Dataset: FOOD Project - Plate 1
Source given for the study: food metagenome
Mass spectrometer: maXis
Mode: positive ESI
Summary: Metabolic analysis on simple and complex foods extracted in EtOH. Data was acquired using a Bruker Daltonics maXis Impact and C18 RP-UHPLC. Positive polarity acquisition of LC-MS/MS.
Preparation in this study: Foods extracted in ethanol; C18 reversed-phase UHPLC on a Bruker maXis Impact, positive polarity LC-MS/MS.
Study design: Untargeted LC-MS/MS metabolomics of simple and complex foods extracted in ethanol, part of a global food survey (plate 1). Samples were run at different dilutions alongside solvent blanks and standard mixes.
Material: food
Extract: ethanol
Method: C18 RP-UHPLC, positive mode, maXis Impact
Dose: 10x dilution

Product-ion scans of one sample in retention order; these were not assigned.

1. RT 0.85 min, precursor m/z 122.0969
77.0388 / 29.0
79.0544 / 37.2
80.0532 / 8.5
95.0496 / 38.0
96.0440 / 3.8
103.0542 / 56.4
104.0581 / 6.8
105.0449 / 71.3
105.0702 / 100.0
106.0493 / 5.6
106.0733 / 8.1

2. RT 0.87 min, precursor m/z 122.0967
77.0395 / 31.5
79.0552 / 33.5
80.0511 / 5.4
95.0493 / 23.7
96.0471 / 4.4
103.0545 / 66.4
104.0596 / 6.5
105.0452 / 59.6
105.0700 / 100.0
106.0460 / 4.4
106.0739 / 11.6

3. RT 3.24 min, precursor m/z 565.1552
295.0606 / 27.8
325.0714 / 39.5
337.0685 / 36.5
349.0714 / 50.0
361.0719 / 24.2
379.0823 / 100.0
391.0826 / 97.6
409.0919 / 98.3
410.0966 / 29.7
427.1033 / 77.2
433.0925 / 31.9
463.1022 / 23.2
475.1115 / 21.8
481.1139 / 44.0
493.1127 / 29.2
499.1229 / 34.1
511.1236 / 62.8
529.1355 / 32.4

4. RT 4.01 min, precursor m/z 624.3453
86.0968 / 10.7
102.0549 / 4.8
156.1026 / 3.5
183.1134 / 16.5
201.1237 / 59.2
202.1269 / 6.5
211.1079 / 5.6
228.1344 / 7.4
229.1185 / 20.3
244.0927 / 8.2
322.1882 / 8.8
357.1761 / 3.7
358.1367 / 4.3
435.2711 / 7.4
477.9886 / 3.7
540.0053 / 9.6
548.3559 / 4.2
622.0287 / 100.0

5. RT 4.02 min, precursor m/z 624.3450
86.0968 / 10.6
102.0550 / 3.4
156.1032 / 3.1
183.1135 / 14.5
201.1237 / 43.4
202.1273 / 4.8
211.1076 / 4.6
228.1348 / 6.4
229.1187 / 15.3
244.0945 / 6.7
322.1888 / 6.8
435.2710 / 5.1
477.9900 / 3.8
540.0059 / 11.1
548.3546 / 3.4
558.0182 / 3.2
622.0289 / 100.0

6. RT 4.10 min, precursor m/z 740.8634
70.0663 / 5.7
166.0879 / 8.9
167.0829 / 6.6
185.0919 / 9.1
217.1344 / 22.0
226.1562 / 21.4
233.0962 / 26.3
245.1284 / 9.7
261.0905 / 7.2
263.1390 / 100.0
264.1439 / 17.8
326.1713 / 7.8
389.2172 / 5.3
610.8247 / 7.1
611.3251 / 5.5
633.3423 / 6.7
714.3791 / 13.0
715.3922 / 7.8

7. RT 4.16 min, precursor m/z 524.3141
86.0966 / 10.5
119.0501 / 3.5
129.0658 / 4.1
136.0757 / 100.0
137.0791 / 7.7
147.0773 / 3.6
175.1196 / 3.7
240.0983 / 4.2
249.1603 / 24.4
250.1632 / 5.9
253.1653 / 3.8
258.1096 / 8.7
271.1762 / 5.6
277.1548 / 9.1
288.2035 / 5.1
371.1910 / 6.2
401.2845 / 5.7
514.3749 / 4.2

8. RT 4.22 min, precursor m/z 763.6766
86.0971 / 4.7
101.0709 / 4.5
120.0807 / 19.6
129.1008 / 9.5
136.0741 / 4.3
184.0734 / 100.0
185.0804 / 8.5
198.1247 / 5.7
216.1000 / 6.7
226.1179 / 14.5
245.1872 / 8.3
352.2850 / 6.6
354.2161 / 5.0
575.5049 / 84.7
576.5070 / 32.5
577.5153 / 22.0
760.5869 / 9.6
761.5830 / 8.5

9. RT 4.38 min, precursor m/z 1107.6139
101.0700 / 3.7
115.0873 / 4.1
198.1243 / 3.9
217.1331 / 3.9
226.1190 / 15.0
229.1558 / 16.1
257.1258 / 4.6
326.2082 / 100.0
327.2107 / 17.0
339.2030 / 3.5
354.1774 / 19.9
355.1781 / 3.7
453.2502 / 4.1
598.2992 / 5.7
944.5078 / 3.8
1104.6429 / 29.9
1105.6451 / 17.4
1107.6143 / 10.3

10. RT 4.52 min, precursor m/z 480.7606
70.0657 / 9.3
91.0535 / 7.1
136.0759 / 100.0
137.0811 / 6.9
169.1358 / 9.1
181.0977 / 19.7
182.1025 / 5.1
183.1507 / 4.2
202.0861 / 4.6
227.1033 / 6.1
275.1024 / 10.4
292.1326 / 22.7
338.1387 / 5.4
421.1709 / 8.8
429.2204 / 5.6
457.7301 / 6.7
458.2362 / 5.4
471.2396 / 5.0

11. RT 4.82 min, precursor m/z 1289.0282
199.1076 / 8.6
226.1186 / 15.4
227.1023 / 40.5
326.1720 / 39.5
455.2665 / 14.3
475.2212 / 100.0
476.2251 / 23.2
477.2219 / 7.9
583.3221 / 55.8
584.3260 / 19.7
603.2767 / 8.6
638.3519 / 8.9
887.9719 / 12.7
888.4691 / 8.0
1032.6066 / 10.8
1033.6111 / 7.9
1057.5344 / 27.0
1058.5404 / 14.8

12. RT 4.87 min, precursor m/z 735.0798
86.0977 / 8.6
120.0811 / 7.7
184.0740 / 52.8
211.1443 / 6.3
227.1013 / 6.9
228.1067 / 5.5
237.2234 / 7.1
239.2356 / 6.9
311.2594 / 11.5
313.2779 / 6.1
324.2519 / 7.9
547.4688 / 37.5
548.4782 / 14.7
549.4888 / 100.0
550.4890 / 28.8
551.4850 / 6.5
583.3293 / 10.2
638.3515 / 5.4

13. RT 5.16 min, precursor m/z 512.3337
86.0983 / 7.1
104.1071 / 10.6
125.0004 / 4.7
184.0742 / 100.0
185.0778 / 6.9
195.0025 / 3.8
258.1104 / 3.0
311.2567 / 4.1
494.3215 / 3.5
512.3339 / 16.4

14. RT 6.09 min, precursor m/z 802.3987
122.0607 / 5.6
140.0700 / 7.0
152.0710 / 24.4
188.0930 / 8.5
220.0378 / 10.0
294.0747 / 7.5
337.2743 / 84.9
338.2786 / 15.7
538.2934 / 15.4
556.3036 / 100.0
557.3069 / 33.1
558.3109 / 6.1
586.3162 / 13.0
587.3138 / 6.7
604.3239 / 15.4
605.3239 / 5.8
766.3781 / 9.0
802.3979 / 6.6

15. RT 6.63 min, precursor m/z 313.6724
86.0977 / 18.4
104.1082 / 37.1
112.9921 / 16.7
124.9980 / 7.9
131.0004 / 19.9
149.0127 / 14.5
154.9435 / 10.0
158.0399 / 8.5
162.9467 / 11.3
163.0187 / 9.2
167.0445 / 12.0
172.9511 / 10.3
180.9605 / 21.3
184.0744 / 100.0
198.9710 / 14.7
216.9784 / 26.2
228.9793 / 17.9
256.0040 / 16.8

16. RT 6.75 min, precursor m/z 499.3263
104.1079 / 19.7
124.9988 / 6.9
184.0737 / 100.0
185.0766 / 6.9
313.2757 / 5.2
337.2696 / 5.7
339.2888 / 3.1
459.2478 / 4.6
478.3264 / 5.0
496.3391 / 8.0
497.3445 / 10.9

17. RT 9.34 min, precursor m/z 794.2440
117.0911 / 26.1
146.9830 / 18.8
175.1329 / 29.2
184.0737 / 100.0
185.0782 / 18.2
233.1747 / 16.8
393.3180 / 18.5
409.2688 / 14.4
438.2893 / 22.5
447.2910 / 27.6
467.3094 / 20.4
496.3257 / 17.4
505.3341 / 20.1
563.3815 / 15.7
621.4171 / 15.6
737.5065 / 16.8
782.5680 / 16.1
791.5864 / 26.0

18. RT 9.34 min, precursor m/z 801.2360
117.0912 / 33.8
157.1216 / 22.6
175.1340 / 43.3
184.0738 / 100.0
186.1230 / 26.1
409.2652 / 32.2
438.2844 / 23.6
447.2918 / 20.5
467.3119 / 26.0
496.3294 / 28.0
504.3438 / 36.7
505.3315 / 21.1
525.3479 / 23.7
554.3741 / 21.1
563.3740 / 22.2
679.4589 / 21.5
737.5026 / 24.3
795.5427 / 20.7

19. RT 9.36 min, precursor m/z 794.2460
117.0910 / 46.5
146.9826 / 39.7
175.1350 / 27.0
184.0739 / 100.0
185.0770 / 20.4
233.1763 / 27.4
389.2501 / 17.9
409.2680 / 21.6
447.2923 / 26.9
467.3088 / 23.0
496.3306 / 34.8
505.3329 / 24.5
525.3499 / 17.8
563.3770 / 20.9
621.4155 / 17.6
679.4664 / 17.7
782.5682 / 26.0
791.5903 / 19.6

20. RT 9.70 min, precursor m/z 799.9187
117.0908 / 78.6
175.1333 / 63.4
184.0745 / 74.4
380.2484 / 60.9
409.2668 / 85.5
438.2875 / 100.0
447.2910 / 79.9
467.3083 / 98.8
467.8095 / 76.9
496.3304 / 97.6
505.3357 / 66.0
525.3500 / 99.6
525.8544 / 62.0
554.3702 / 57.8
554.8715 / 57.1
679.4586 / 63.2
737.5015 / 54.5
795.5460 / 59.7

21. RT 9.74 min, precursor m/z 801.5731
117.0915 / 100.0
175.1330 / 70.0
186.1238 / 50.1
233.1760 / 53.3
389.2498 / 54.4
409.2688 / 78.2
438.2907 / 63.7
447.2935 / 71.9
467.3072 / 98.6
496.3312 / 73.0
505.3342 / 78.7
525.3505 / 61.5
554.3741 / 62.5
563.3763 / 54.5
621.4177 / 57.8
679.4568 / 52.3
737.5041 / 65.0
795.5428 / 71.4

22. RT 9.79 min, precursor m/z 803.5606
117.0909 / 14.0
146.9824 / 30.7
186.1246 / 15.7
389.2510 / 14.8
409.2682 / 22.5
438.2901 / 26.4
447.2946 / 17.1
467.3102 / 28.4
496.3286 / 23.9
496.8339 / 15.1
505.3386 / 17.8
525.3505 / 24.1
554.3751 / 20.6
625.5167 / 25.1
737.5001 / 18.3
749.5101 / 30.2
795.5448 / 19.1
803.5587 / 100.0

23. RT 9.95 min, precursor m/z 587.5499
587.3358 / 1.7
587.5490 / 100.0

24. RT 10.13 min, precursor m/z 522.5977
184.0733 / 16.3
381.3276 / 7.4
507.4206 / 5.2
522.5976 / 100.0

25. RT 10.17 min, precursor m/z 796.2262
117.0906 / 97.0
175.1325 / 91.8
233.1751 / 68.6
380.2464 / 51.6
389.2525 / 58.4
409.2659 / 61.7
438.2898 / 80.9
447.2934 / 100.0
467.3074 / 91.9
496.3306 / 88.9
505.3333 / 76.3
525.3514 / 66.4
554.3712 / 58.1
563.3729 / 60.5
583.3959 / 52.0
621.4188 / 68.8
679.4609 / 57.0
737.5030 / 64.7

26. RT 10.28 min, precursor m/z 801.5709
117.0913 / 86.3
175.1322 / 57.2
186.1263 / 43.7
233.1740 / 52.0
389.2525 / 44.5
409.2668 / 74.5
438.2876 / 100.0
447.2917 / 53.5
467.3109 / 81.9
467.8120 / 59.0
496.3315 / 79.6
496.8353 / 48.0
505.3332 / 59.2
525.3527 / 78.9
554.3690 / 54.9
563.3767 / 48.0
583.3950 / 62.8
795.5464 / 66.8

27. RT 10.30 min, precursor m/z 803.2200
117.0910 / 11.1
215.1478 / 7.5
380.2467 / 7.8
389.2528 / 7.7
409.2666 / 15.4
438.2889 / 16.8
447.2975 / 8.5
467.3082 / 15.7
496.3302 / 14.2
525.3506 / 13.9
525.8561 / 8.9
554.3718 / 11.5
583.3924 / 9.0
612.4210 / 8.5
679.4583 / 11.3
737.4974 / 7.8
795.5445 / 10.4
803.2226 / 100.0

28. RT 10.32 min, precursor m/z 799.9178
117.0922 / 80.8
157.1051 / 50.4
175.1338 / 63.0
380.2497 / 69.1
409.2673 / 88.5
438.2894 / 87.3
438.7922 / 50.0
447.2931 / 65.6
467.3107 / 100.0
467.8088 / 55.9
496.3288 / 74.7
496.8264 / 50.1
505.3337 / 52.0
525.3527 / 60.8
525.8521 / 51.0
554.3705 / 54.7
679.4575 / 58.1
737.5010 / 62.4

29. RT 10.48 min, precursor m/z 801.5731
117.0917 / 49.0
175.1344 / 43.7
233.1767 / 35.5
380.7515 / 36.4
409.2660 / 51.0
438.2898 / 45.9
438.7939 / 37.2
447.2940 / 43.0
467.3036 / 100.0
496.3285 / 50.1
496.8313 / 37.9
505.3324 / 32.4
525.3443 / 38.8
554.3749 / 48.6
583.3896 / 62.8
621.4106 / 45.2
679.4556 / 54.3
795.5375 / 45.7

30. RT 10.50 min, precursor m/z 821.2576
117.0910 / 54.4
157.1221 / 40.5
175.1337 / 45.6
186.1238 / 47.6
389.2567 / 52.3
409.2684 / 60.9
438.2839 / 43.1
447.2932 / 46.8
467.3083 / 58.0
467.8097 / 38.2
496.3321 / 59.1
496.8350 / 76.6
525.3536 / 83.8
554.3738 / 100.0
563.3775 / 52.8
583.3972 / 40.9
612.4158 / 47.4
679.4562 / 49.4

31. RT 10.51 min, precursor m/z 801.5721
117.0914 / 54.7
175.1339 / 31.3
186.1222 / 67.6
233.1782 / 34.4
380.2483 / 30.6
389.2488 / 31.2
409.2685 / 100.0
438.2824 / 42.2
447.2960 / 51.5
467.3134 / 60.7
467.8155 / 40.8
496.3369 / 37.9
496.8362 / 40.2
525.3524 / 34.4
525.8608 / 29.7
554.3795 / 37.3
679.4520 / 29.9
795.5474 / 56.3

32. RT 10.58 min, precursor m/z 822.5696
117.0927 / 10.3
157.1037 / 7.3
380.2493 / 7.8
389.2544 / 9.5
409.2710 / 11.1
438.2862 / 9.6
447.2916 / 8.2
467.3074 / 11.1
496.3313 / 12.8
496.8316 / 7.6
525.3512 / 12.4
525.8569 / 6.4
554.3734 / 8.5
583.3916 / 7.8
621.4186 / 7.3
737.5045 / 7.9
795.5477 / 7.7
822.5737 / 100.0

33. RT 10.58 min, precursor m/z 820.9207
117.0903 / 81.5
175.1323 / 50.5
186.1229 / 42.2
380.2465 / 70.8
409.2686 / 75.2
438.2917 / 100.0
447.2895 / 58.3
467.3077 / 92.4
468.3112 / 48.1
496.3288 / 59.5
505.3357 / 47.1
525.3532 / 94.7
554.3673 / 48.6
563.3793 / 43.6
583.3954 / 67.8
612.4142 / 44.9
737.5035 / 58.0
795.5414 / 49.1

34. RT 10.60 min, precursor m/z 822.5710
117.0904 / 7.3
157.1203 / 6.4
389.2497 / 6.5
409.2680 / 8.7
438.2914 / 11.5
447.2933 / 7.8
467.3105 / 13.4
467.8093 / 8.0
496.3327 / 10.5
496.8327 / 7.7
505.3363 / 7.8
525.3533 / 11.4
554.3748 / 11.2
554.8707 / 7.0
583.3958 / 10.4
612.4162 / 7.5
737.5035 / 7.3
822.5705 / 100.0

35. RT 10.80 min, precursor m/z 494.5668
492.5504 / 25.4
494.5655 / 100.0

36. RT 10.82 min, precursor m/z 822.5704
117.0908 / 5.8
175.1332 / 5.3
380.2474 / 6.3
389.2540 / 5.7
409.2666 / 6.7
438.2896 / 9.0
438.7888 / 4.6
447.2912 / 4.5
467.3096 / 10.9
467.8118 / 6.0
496.3300 / 10.9
525.3542 / 10.4
525.8539 / 5.1
554.3705 / 9.4
583.3941 / 8.2
737.5032 / 5.5
795.5399 / 6.0
822.5715 / 100.0

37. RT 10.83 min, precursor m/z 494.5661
492.5487 / 25.6
494.5648 / 100.0

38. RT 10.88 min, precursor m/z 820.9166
117.0914 / 62.6
175.1323 / 43.3
389.2498 / 46.8
409.2668 / 52.6
409.7700 / 46.7
438.2888 / 70.7
447.2950 / 54.5
467.3104 / 100.0
467.8098 / 41.5
496.3300 / 87.3
496.8343 / 43.1
505.3316 / 41.8
525.3504 / 73.0
525.8545 / 57.2
554.3738 / 70.6
583.3914 / 58.8
737.5057 / 53.2
795.5457 / 46.8

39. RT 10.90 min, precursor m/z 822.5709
117.0911 / 6.1
380.2472 / 4.9
409.2665 / 8.0
438.2884 / 8.0
438.7924 / 4.5
447.2914 / 5.0
467.3093 / 10.4
467.8116 / 5.8
496.3291 / 8.8
496.8337 / 6.2
525.3484 / 8.9
525.8532 / 4.3
554.3698 / 6.5
583.3921 / 5.5
612.4153 / 4.3
737.4964 / 4.8
795.5477 / 4.7
822.5698 / 100.0

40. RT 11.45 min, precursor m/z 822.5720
99.0816 / 8.3
186.1263 / 6.4
380.2451 / 7.4
389.2499 / 11.5
409.2697 / 6.9
438.2820 / 9.0
447.2884 / 6.5
467.3091 / 12.7
496.3315 / 12.7
525.3544 / 10.9
525.8591 / 6.5
554.3771 / 8.1
555.3718 / 6.1
583.4006 / 7.1
612.9097 / 6.6
679.4685 / 7.2
737.4932 / 6.9
822.5691 / 100.0

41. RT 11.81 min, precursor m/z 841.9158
117.0864 / 4.8
186.1264 / 5.6
233.1755 / 4.5
380.7462 / 4.8
409.2715 / 6.7
438.2926 / 6.4
438.7913 / 4.3
467.3126 / 7.6
496.3260 / 10.1
505.3416 / 8.7
525.3549 / 5.3
526.3587 / 4.1
583.3987 / 7.6
612.4189 / 5.2
670.9539 / 5.5
737.5073 / 8.0
738.4904 / 4.1
841.9175 / 100.0

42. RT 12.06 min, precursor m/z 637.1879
438.2842 / 9.3
447.2924 / 5.3
467.3106 / 10.9
525.3588 / 8.4
525.8514 / 6.3
526.3546 / 5.3
554.8635 / 5.2
637.1880 / 100.0

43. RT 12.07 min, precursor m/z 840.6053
117.0888 / 78.3
175.1354 / 52.1
351.2262 / 43.0
380.2436 / 43.6
409.2674 / 100.0
438.2872 / 74.2
438.7882 / 44.5
467.3126 / 94.7
496.3296 / 92.4
525.3555 / 53.4
525.8523 / 56.1
554.3763 / 91.1
583.3953 / 47.4
583.9000 / 58.9
612.4139 / 60.0
679.4473 / 43.8
737.5010 / 42.5
795.5381 / 65.9

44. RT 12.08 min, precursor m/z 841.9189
117.0920 / 7.1
157.1045 / 5.8
175.1351 / 7.5
186.1247 / 6.0
409.2679 / 8.4
438.2907 / 10.9
438.7874 / 5.1
467.3084 / 12.2
467.8149 / 4.8
496.3309 / 9.1
496.8284 / 4.6
525.3507 / 7.9
525.8511 / 6.5
554.3746 / 9.2
583.4001 / 9.8
612.4153 / 5.4
641.4352 / 5.0
841.9194 / 100.0

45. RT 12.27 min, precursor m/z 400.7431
125.0004 / 11.2
136.9314 / 47.4
154.9429 / 100.0
163.0181 / 11.1
172.9525 / 32.5
190.9630 / 53.3
195.9699 / 14.0
210.9688 / 20.1
213.9790 / 40.5
223.9610 / 10.4
228.9811 / 38.6
231.9909 / 9.1
241.9763 / 34.5
246.9899 / 12.5
259.9885 / 18.6
311.1920 / 12.1
329.1988 / 15.3
339.2223 / 26.2
